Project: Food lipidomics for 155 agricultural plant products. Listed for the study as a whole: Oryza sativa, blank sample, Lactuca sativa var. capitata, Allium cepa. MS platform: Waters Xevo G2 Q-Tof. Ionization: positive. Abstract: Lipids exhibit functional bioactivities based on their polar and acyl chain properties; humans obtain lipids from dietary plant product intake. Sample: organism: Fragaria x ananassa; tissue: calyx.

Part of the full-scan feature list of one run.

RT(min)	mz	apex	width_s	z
0.95	508.387	5.6e2	7	-
0.95	409.337	5.4e2	5	-
0.95	469.334	3.3e2	9	-
0.98	408.328	6.4e2	9	-
0.99	435.326	1.6e3	17	-
0.99	294.206	9.9e2	7	-
1.00	1522.004	4.7e2	8	-
1.00	190.958	4.5e2	6	-
1.00	207.175	4.3e2	9	-
1.01	411.065	1.5e3	6	-
1.01	409.348	7.5e2	3	-
1.01	959.702	7.0e2	9	1
1.01	1000.693	5.7e2	12	-
1.01	199.159	4.4e2	6	-
1.01	187.148	3.8e2	11	-
1.01	189.158	3.6e2	7	-
1.02	999.705	9.5e2	3	-
1.02	427.359	7.3e2	5	-
1.02	978.728	4.2e2	8	-
1.02	488.357	4.0e2	6	-
1.04	406.019	8.3e2	8	-
1.05	405.993	6.6e2	5	-
1.05	196.996	5.3e2	7	-
1.05	188.958	5.3e2	7	-
1.05	894.413	4.1e2	7	-
1.05	335.131	3.3e2	3	-
1.05	182.980	3.2e2	9	-
1.06	473.356	8.1e2	4	-
1.06	873.049	4.9e2	3	-
1.06	203.105	3.4e2	7	-
1.08	171.147	7.5e2	13	-
1.08	341.250	4.5e2	6	-
1.09	346.141	6.7e2	9	-
1.09	449.158	4.7e2	4	-
1.10	455.345	6.3e2	6	-
1.11	977.682	5.5e2	4	-
1.11	436.321	3.4e2	6	-
1.11	493.275	5.4e2	3	-
1.12	363.168	6.7e2	6	1
1.12	147.930	6.2e2	9	-
1.12	298.200	5.9e2	6	-
1.12	316.055	3.9e2	1	-
1.12	995.669	3.6e2	8	-
1.12	199.168	8.8e2	5	-
1.12	423.324	6.0e2	8	-
1.12	237.183	3.7e2	1	-
1.13	451.326	5.4e2	3	-
1.14	441.340	7.9e2	1	1
1.14	267.182	4.0e2	9	-
1.14	247.164	3.2e2	6	-
1.14	469.329	1.6e3	8	-
1.14	599.411	8.7e2	7	-
1.14	298.196	6.7e2	7	-
1.14	190.956	5.0e2	6	-
1.14	170.128	4.4e2	5	-
1.15	518.385	4.5e2	2	-
1.15	599.402	4.5e2	3	-
1.15	997.663	4.4e2	3	-
1.15	391.260	3.7e2	4	-
1.16	472.365	6.9e2	4	-
1.17	277.215	1.7e3	6	1
1.18	441.334	6.4e2	3	-
1.18	452.328	3.5e2	4	-
1.19	505.371	1.1e3	4	-
1.19	509.335	9.6e2	2	-
1.19	470.331	5.0e2	6	-
1.19	175.149	3.2e2	4	-
1.20	474.366	1.2e3	7	1
1.20	293.210	6.2e2	3	-
1.20	188.954	5.2e2	5	-
1.20	391.273	5.4e2	8	-
1.21	275.201	1.1e3	6	-
1.21	457.366	8.0e2	4	-
1.21	391.255	3.6e2	3	-
1.21	505.362	5.6e2	2	-
1.22	502.362	7.3e2	7	-
1.22	181.126	3.3e2	3	-
1.22	467.328	7.2e2	2	-
1.22	466.199	6.1e2	5	-
1.22	190.961	4.7e2	2	-
1.22	276.203	4.0e2	2	-
1.22	511.325	3.8e2	2	-
1.22	513.349	3.5e2	1	-
1.23	502.348	7.6e2	8	-
1.23	449.167	6.7e2	4	-
1.23	407.328	5.0e2	3	-
1.23	599.401	4.6e2	2	-
1.23	316.319	4.1e2	6	-
1.24	694.389	1.2e3	1	-
1.24	316.058	9.6e2	5	-
1.24	200.200	8.2e2	4	-
1.24	207.170	6.0e2	2	-
1.24	392.110	4.3e2	6	-
1.24	506.384	1.6e3	8	-
1.24	474.357	1.0e3	4	-
1.25	329.232	8.1e2	5	-
1.25	466.208	6.0e2	2	-
1.25	347.242	1.6e3	8	1
1.25	503.341	4.2e2	2	-
1.26	317.287	6.6e2	8	-
